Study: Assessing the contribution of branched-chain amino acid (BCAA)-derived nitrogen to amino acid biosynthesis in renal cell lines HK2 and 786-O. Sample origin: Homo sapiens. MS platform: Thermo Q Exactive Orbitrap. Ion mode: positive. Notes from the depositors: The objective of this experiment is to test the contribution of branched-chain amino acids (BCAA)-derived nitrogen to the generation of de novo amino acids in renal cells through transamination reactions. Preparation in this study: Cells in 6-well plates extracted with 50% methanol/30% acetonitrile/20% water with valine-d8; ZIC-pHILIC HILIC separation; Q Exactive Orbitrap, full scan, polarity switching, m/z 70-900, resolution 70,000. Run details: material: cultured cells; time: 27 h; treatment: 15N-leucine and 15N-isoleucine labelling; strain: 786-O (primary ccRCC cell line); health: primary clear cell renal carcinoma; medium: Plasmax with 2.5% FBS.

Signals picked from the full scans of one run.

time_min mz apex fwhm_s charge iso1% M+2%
13.81 210.169 1.5e5 186 - - -
13.83 715.803 6.9e5 9 - - -
13.83 332.998 4.2e5 391 - - -
13.83 275.257 1.5e5 152 - - -
13.86 98.984 9.6e5 32 - - -
13.86 137.025 6.6e5 8 - - -
13.86 714.640 4.5e5 8 3 88 -
13.86 619.192 3.1e5 19 - - -
13.86 250.037 2.6e5 15 - - -
13.86 106.028 2.4e5 11 - - -
13.86 133.076 2.0e5 13 - - -
13.86 170.117 1.9e5 182 - - -
13.86 92.048 1.5e5 4 - - -
13.86 84.063 7.9e4 16 - - -
13.88 716.386 4.4e5 13 - - -
13.88 660.971 3.3e5 15 - - -
13.88 115.075 1.4e5 129 - - -
13.88 133.086 1.1e5 11 - - -
13.88 116.002 9.9e4 10 - - -
13.90 715.636 8.6e5 9 3 91 -
13.90 185.128 8.2e5 15 - - -
13.90 716.221 6.7e5 8 - - -
13.90 484.974 3.6e5 32 - - -
13.90 661.052 3.3e5 19 - - -
13.90 661.203 2.9e5 24 - - -
13.90 619.318 2.9e5 8 - - -
13.90 110.060 2.4e5 18 - - -
13.90 706.366 1.9e5 10 - - -
13.92 94.065 6.0e5 17 - - -
13.92 502.001 4.8e5 36 - - -
13.92 93.056 4.5e5 15 - - -
13.92 661.126 2.4e5 31 - - -
13.92 717.887 2.3e5 8 - - -
13.92 711.932 2.2e5 23 - - -
13.92 711.788 1.7e5 15 - - -
13.92 116.107 1.6e5 150 - - -
13.92 119.060 1.3e5 9 - - -
13.94 298.186 9.9e5 15 1 16 -
13.94 660.818 4.6e5 13 - - -
13.94 715.553 2.7e5 18 - - -
13.94 660.742 2.6e5 8 - - -
13.94 438.377 1.6e5 124 - - -
13.96 137.084 7.5e5 11 - - -
13.96 716.470 3.7e5 24 - - -
13.96 179.128 3.2e5 15 - - -
13.96 714.724 2.8e5 19 - - -
13.96 122.096 2.3e5 6 - - -
13.96 711.500 1.4e5 28 - - -
13.96 306.180 1.4e5 11 - - -
13.98 137.051 7.9e5 8 - - -
13.98 716.053 7.6e5 20 - - -
13.98 357.248 7.4e5 13 1 10 -
13.98 137.117 4.2e5 13 - - -
13.98 707.221 3.6e5 6 - - -
13.98 90.091 3.3e5 398 - - -
13.98 622.315 2.6e5 18 - - -
13.98 706.079 2.5e5 10 - - -
13.98 502.999 1.8e5 26 - - -
13.98 306.870 1.2e5 81 - - -
13.98 140.997 1.1e5 8 - - -
14.00 289.256 2.1e5 188 - - -
14.00 158.165 2.0e5 223 - - -
14.00 131.081 1.1e5 13 - - -
14.03 621.567 3.3e5 5 2 114 -
14.03 598.066 3.1e5 12 - - -
14.03 714.556 2.7e5 10 - - -
14.03 621.191 2.3e5 9 2 92 -
14.03 277.094 2.1e5 19 - - -
14.03 212.104 1.6e5 10 - - -
14.03 405.198 1.5e5 126 - - -
14.03 111.055 1.2e5 203 - - -
14.05 659.900 2.2e5 6 - - -
14.05 405.008 1.7e5 10 - - -
14.05 221.138 1.3e5 13 - - -
14.05 220.169 1.2e5 202 - - -
14.05 212.127 1.2e5 18 - - -
14.07 660.897 2.8e5 6 - - -
14.07 621.316 2.4e5 9 - - -
14.07 284.888 1.5e5 71 - - -
14.07 422.034 1.1e5 14 - - -
14.09 715.803 5.8e5 18 3 111 -
14.09 714.639 2.5e5 6 - - -
14.09 262.123 1.6e5 63 - - -
14.09 137.043 1.1e5 5 - - -
14.09 350.325 9.5e4 141 - - -
14.11 239.931 1.8e5 138 - - -
14.11 130.966 9.5e4 41 - - -
14.11 341.879 8.9e4 61 - - -
14.13 661.356 1.5e5 11 - - -
14.13 319.897 1.1e5 46 - - -
14.13 413.265 1.0e5 152 - - -
14.13 165.113 9.9e4 109 - - -
14.13 183.974 9.2e4 53 - - -
14.13 127.074 8.1e4 10 - - -
14.15 88.075 1.1e6 214 - - -
14.15 622.190 2.9e5 9 - - -
14.15 310.234 2.5e5 233 - - -
14.15 166.097 1.2e5 148 - - -
14.15 134.117 1.1e5 111 - - -
14.15 240.170 1.0e5 192 - - -
14.15 213.159 1.0e5 174 - - -
14.15 138.055 9.1e4 7 - - -
14.15 388.253 8.0e4 28 - - -
14.17 714.473 2.0e5 28 - - -
14.20 137.059 8.9e5 14 - - -
14.20 243.157 2.2e5 14 - - -
14.20 217.950 1.8e5 98 - - -
14.22 618.445 2.3e5 9 - - -
14.22 183.101 1.3e5 147 - - -
14.22 408.367 9.5e4 80 - - -
14.22 468.388 9.0e4 205 - - -
14.24 660.896 1.3e5 17 - - -
14.24 714.975 1.3e5 9 - - -
14.24 707.506 1.3e5 8 - - -
14.24 206.146 8.9e4 195 - - -
14.26 706.079 1.2e5 26 - - -
14.28 164.930 3.5e5 171 - - -
14.28 88.050 9.5e4 94 - - -
14.28 116.083 8.9e4 10 - - -
14.30 115.086 7.1e5 15 - - -
14.30 250.987 9.0e4 133 - - -
14.30 383.216 8.1e4 25 - - -
14.32 117.067 1.9e5 18 - - -
14.32 139.050 1.4e5 18 - - -
14.32 611.183 1.0e5 203 - - -
14.32 247.166 7.9e4 106 - - -
14.35 134.094 5.2e5 17 - - -
14.35 137.066 1.1e5 17 - - -
14.35 155.079 9.9e4 17 - - -
14.35 709.645 9.8e4 18 - - -
14.35 171.137 8.3e4 27 - - -
14.37 255.097 3.1e5 21 - - -
14.37 260.221 1.4e5 197 - - -
14.39 705.937 1.1e5 12 - - -
14.39 661.278 9.2e4 10 - - -
14.39 170.128 8.8e4 38 - - -
14.39 660.742 8.3e4 13 - - -
14.39 179.106 8.2e4 9 - - -
14.39 452.393 8.2e4 70 - - -
14.41 621.191 1.6e5 14 - - -
14.41 715.470 9.4e4 9 - - -
14.43 189.134 1.5e5 14 - - -
14.43 622.440 1.4e5 6 - - -
14.43 619.194 1.2e5 27 - - -
14.43 165.067 9.3e4 187 - - -
14.46 132.076 6.5e5 5 - - -
14.46 258.109 1.1e5 17 - - -
14.48 158.173 1.4e5 150 - - -
14.50 388.226 1.7e5 205 - - -
14.52 617.946 1.4e5 26 - - -
14.52 139.050 1.4e5 13 - - -
14.52 707.077 1.4e5 57 - - -
14.52 661.126 1.2e5 10 - - -
14.54 175.144 2.4e5 16 - - -
14.54 212.063 1.0e5 38 - - -
14.54 92.070 8.6e4 97 - - -
14.56 483.990 2.5e5 45 - - -
14.56 706.650 8.6e4 12 - - -
14.58 716.219 2.4e5 9 - - -
14.58 711.931 1.1e5 17 - - -
14.58 146.081 1.1e5 197 - - -
14.58 204.922 9.0e4 66 - - -
14.58 158.117 9.0e4 65 - - -
14.61 212.105 1.7e5 133 - - -
14.61 329.024 8.2e4 30 - - -
14.63 715.636 8.9e4 15 - - -
14.65 706.934 1.7e5 43 - - -
14.65 335.156 1.3e5 205 - - -
14.67 618.196 1.9e5 15 - - -
14.67 193.094 1.3e5 70 - - -
14.69 344.057 4.2e5 10 - - -
14.69 323.072 3.6e5 10 - - -
14.69 304.065 1.7e5 10 - - -
14.69 139.050 1.5e5 8 - - -
14.69 275.103 1.2e5 18 - - -
14.72 112.050 5.3e5 5 - - -
14.72 160.096 8.9e4 198 - - -
14.72 304.211 8.0e4 188 - - -
14.74 618.320 1.4e5 12 - - -
14.74 302.146 1.1e5 80 - - -
14.74 706.365 7.9e4 8 - - -
14.76 709.644 1.1e5 5 - - -
14.76 189.123 8.2e4 194 - - -
14.78 280.163 1.4e5 203 - - -
14.80 216.631 2.6e5 14 - - -
14.80 134.081 1.2e5 196 - - -
14.80 124.041 1.0e5 93 - - -
14.82 187.144 8.4e4 169 - - -
14.84 275.207 1.4e5 23 - - -
14.89 188.175 4.6e5 52 - - -
14.89 132.102 1.2e5 198 - - -
14.89 711.357 1.0e5 17 - - -
14.91 618.321 1.1e5 21 - - -
14.93 622.065 1.1e5 22 - - -
14.93 388.253 9.1e4 178 - - -
14.93 329.024 8.6e4 15 - - -
14.93 619.193 8.1e4 8 - - -
14.99 383.216 8.5e4 23 - - -
15.02 143.010 1.0e5 188 - - -
15.04 428.035 1.2e5 12 - - -
15.04 170.140 8.6e4 155 - - -
15.06 149.023 7.7e5 406 - - -
15.06 618.196 1.0e5 13 - - -
15.06 176.989 9.6e4 197 - - -
15.06 215.023 9.3e4 197 - - -
15.08 158.096 1.4e5 321 - - -
15.08 145.097 1.0e5 187 - - -
15.08 228.268 8.0e4 31 - - -
15.10 716.220 1.6e5 13 - - -
15.10 523.996 1.5e5 68 - - -
15.14 707.220 1.2e5 47 - - -
15.14 155.117 1.1e5 191 - - -
15.14 129.077 8.4e4 96 - - -
15.17 172.096 2.5e5 206 - - -
15.19 169.094 2.8e5 18 - - -
15.19 212.084 1.9e5 67 - - -
15.19 212.103 1.7e5 101 - - -
15.19 621.316 1.6e5 16 - - -
15.19 622.315 1.1e5 12 - - -
15.21 129.102 2.3e5 17 - - -
15.21 99.091 1.1e5 27 - - -
15.23 358.199 3.0e5 13 - - -
15.23 709.790 1.2e5 12 - - -
15.23 617.820 1.1e5 13 - - -
15.23 622.064 9.2e4 12 - - -
15.25 212.084 2.0e5 77 - - -
15.25 236.149 1.1e5 111 - - -
15.25 260.185 8.5e4 195 - - -
15.27 227.102 1.5e5 205 - - -
15.27 155.046 1.4e5 203 - - -
15.27 212.063 9.3e4 25 - - -
15.30 164.066 6.5e5 252 - - -
15.30 128.070 4.2e5 25 - - -
15.30 84.081 3.3e5 14 - - -
15.30 143.081 9.0e4 204 - - -
15.30 104.107 8.7e4 120 - - -
15.30 130.142 8.2e4 160 - - -
15.30 133.086 8.1e4 161 - - -
15.32 226.179 9.1e4 182 - - -
15.32 164.091 8.4e4 189 - - -
15.34 618.443 1.8e5 14 - - -
15.36 111.080 8.8e4 196 - - -
15.36 162.112 8.2e4 12 - - -
15.38 242.157 1.3e5 197 - - -
15.38 618.196 8.9e4 26 - - -
15.40 619.193 8.9e4 21 - - -
15.40 201.159 8.8e4 158 - - -
15.43 139.050 1.6e5 18 - - -
15.43 275.257 1.2e5 202 - - -
15.45 715.968 1.1e5 6 - - -
15.45 114.055 9.2e4 200 - - -
15.47 290.185 8.8e4 120 - - -
15.47 326.991 8.6e4 41 - - -
15.49 139.050 1.6e5 15 - - -
15.49 706.792 9.6e4 10 - - -
15.49 621.691 9.4e4 15 - - -
15.49 621.441 8.6e4 35 - - -
15.49 98.981 8.2e4 197 - - -
15.53 260.879 2.1e5 157 - - -
15.53 350.229 8.7e4 5 - - -
15.55 98.984 9.2e5 88 - - -
15.55 329.024 8.5e4 27 - - -
15.58 90.110 1.5e5 121 - - -
15.58 710.501 1.4e5 15 - - -
15.58 326.987 9.2e4 83 - - -
15.58 205.085 8.9e4 193 - - -
15.58 333.188 8.7e4 121 - - -
15.60 332.004 3.9e5 403 - - -
15.60 618.321 1.1e5 35 - - -
15.60 707.077 9.7e4 49 - - -
15.60 184.081 9.0e4 198 - - -
15.60 328.984 8.9e4 200 - - -
15.64 141.050 1.9e5 188 - - -
15.64 711.216 8.9e4 26 - - -
15.66 174.992 2.7e5 206 - - -
15.66 125.038 1.1e5 187 - - -
15.66 154.086 1.0e5 197 - - -
15.68 621.316 1.4e5 9 1 52 -
15.68 326.851 9.4e4 88 - - -
15.68 383.216 8.1e4 48 - - -
15.73 252.163 2.3e5 15 - - -
15.73 261.159 1.0e5 112 - - -
15.75 155.106 1.2e5 203 - - -
15.75 180.101 9.6e4 200 - - -
15.75 709.790 9.0e4 24 - - -
15.75 129.077 8.8e4 90 - - -
15.77 160.180 2.4e5 205 - - -
15.79 90.104 2.3e5 136 - - -
15.79 148.096 1.1e5 26 - - -
15.81 710.075 1.0e5 12 - - -
15.83 189.134 6.9e5 17 1 9 -
15.83 190.049 1.8e5 193 - - -
15.83 619.068 1.1e5 21 - - -
15.83 707.221 1.1e5 17 - - -
15.85 251.175 2.0e5 200 - - -
15.85 212.127 1.2e5 26 - - -
15.85 622.189 1.0e5 27 - - -
15.90 212.985 8.5e4 143 - - -
15.92 710.502 8.1e4 17 - - -
15.96 123.040 6.6e5 239 - - -
15.98 166.064 1.2e5 188 - - -
16.00 710.787 1.3e5 6 - - -
16.05 180.044 9.2e5 201 - - -
16.07 111.066 8.5e5 81 - - -
16.07 139.050 1.5e5 33 - - -
16.07 181.028 1.3e5 191 - - -
16.07 144.065 8.8e4 201 - - -
16.07 264.252 8.3e4 23 - - -
16.09 202.180 2.2e5 210 - - -
16.09 150.037 8.7e4 190 - - -
16.11 344.033 4.8e5 346 - - -
16.11 236.896 1.1e5 109 - - -
16.11 212.063 1.0e5 101 - - -
16.11 245.149 9.6e4 195 - - -
16.11 186.112 8.6e4 202 - - -
16.11 169.085 8.6e4 175 - - -
16.13 710.359 9.3e4 17 - - -
16.15 132.076 2.5e5 10 - - -
16.15 223.050 1.4e5 101 - - -
16.15 617.946 1.1e5 36 2 114 -
16.15 711.072 1.1e5 22 - - -
16.18 247.226 9.9e4 193 - - -
16.20 88.112 4.0e5 350 - - -
16.20 191.127 1.0e5 100 - - -
16.20 168.123 9.9e4 207 - - -
16.22 117.091 1.6e5 203 - - -
16.22 254.993 1.5e5 204 - - -
16.22 618.071 8.9e4 23 - - -
16.22 621.690 8.6e4 10 - - -
16.22 181.047 8.2e4 129 - - -
16.24 618.196 1.3e5 18 - - -
16.26 238.897 1.6e5 177 - - -
16.26 618.569 1.2e5 12 - - -
16.26 252.003 9.4e4 200 - - -
16.30 212.104 1.6e5 48 - - -
16.30 139.050 1.4e5 5 - - -
16.30 139.111 9.3e4 151 - - -
16.30 261.241 8.5e4 196 - - -
16.30 304.265 8.5e4 28 - - -
16.33 707.220 9.2e4 12 - - -
16.35 147.162 3.4e5 213 - - -
16.35 218.110 1.2e5 205 - - -
16.35 80.049 8.3e4 187 - - -
16.37 257.148 1.2e5 76 - - -
16.37 174.112 9.2e4 201 - - -
16.39 215.163 1.3e5 210 - - -
16.39 619.069 1.1e5 36 - - -
16.41 235.153 1.2e5 168 - - -
16.41 711.073 1.0e5 9 - - -
16.41 187.999 9.2e4 105 - - -
16.45 344.227 1.0e5 201 - - -
16.48 619.194 9.1e4 10 - - -
16.48 129.065 7.9e4 179 - - -
16.50 198.112 1.0e5 197 - - -
16.50 124.041 1.0e5 55 - - -
16.50 166.049 8.1e4 152 - - -
16.50 238.179 8.0e4 166 - - -
16.52 159.065 1.9e5 202 - - -
16.52 709.932 1.1e5 41 - - -
16.52 156.101 1.0e5 193 - - -
16.54 374.062 1.7e5 108 - - -
16.54 709.789 1.2e5 35 - - -
16.56 279.158 5.7e5 400 - - -
16.56 139.050 1.4e5 8 - - -
16.58 320.242 2.9e5 396 - - -
16.58 618.196 9.5e4 8 - - -
16.58 711.215 8.7e4 13 - - -
16.60 710.502 1.2e5 42 - - -
16.60 131.106 1.1e5 201 - - -
16.60 326.987 8.5e4 93 - - -
16.60 167.012 8.2e4 158 - - -
16.60 244.154 7.9e4 158 - - -
16.67 188.091 9.3e4 195 - - -
16.69 203.222 2.9e5 206 - - -
16.69 139.050 1.5e5 39 - - -
16.69 618.569 1.2e5 36 - - -
16.71 116.002 1.2e5 173 - - -
16.73 125.096 8.9e4 163 - - -
16.75 223.096 2.2e5 210 - - -
16.75 618.071 9.5e4 12 - - -
16.77 137.079 1.1e5 150 - - -
16.77 711.072 9.9e4 13 - - -
16.80 241.154 9.7e5 400 - - -
16.80 157.028 2.5e5 200 - - -
16.80 212.085 1.6e5 95 - - -
16.80 618.944 1.2e5 8 - - -
16.80 202.068 9.6e4 117 - - -
16.82 132.076 5.1e5 5 - - -
16.82 162.112 1.9e5 13 - - -
16.82 140.021 1.6e5 185 - - -
16.82 143.106 1.1e5 207 - - -
16.84 177.054 3.2e5 281 - - -
16.84 109.101 1.4e5 170 - - -
16.84 289.227 9.4e4 193 - - -
16.84 327.027 8.6e4 108 - - -
16.86 306.253 2.1e5 283 - - -
16.86 710.360 8.6e4 41 - - -
16.90 332.278 1.7e5 108 - - -
16.90 372.065 1.6e5 99 - - -
16.90 304.263 9.1e4 23 - - -
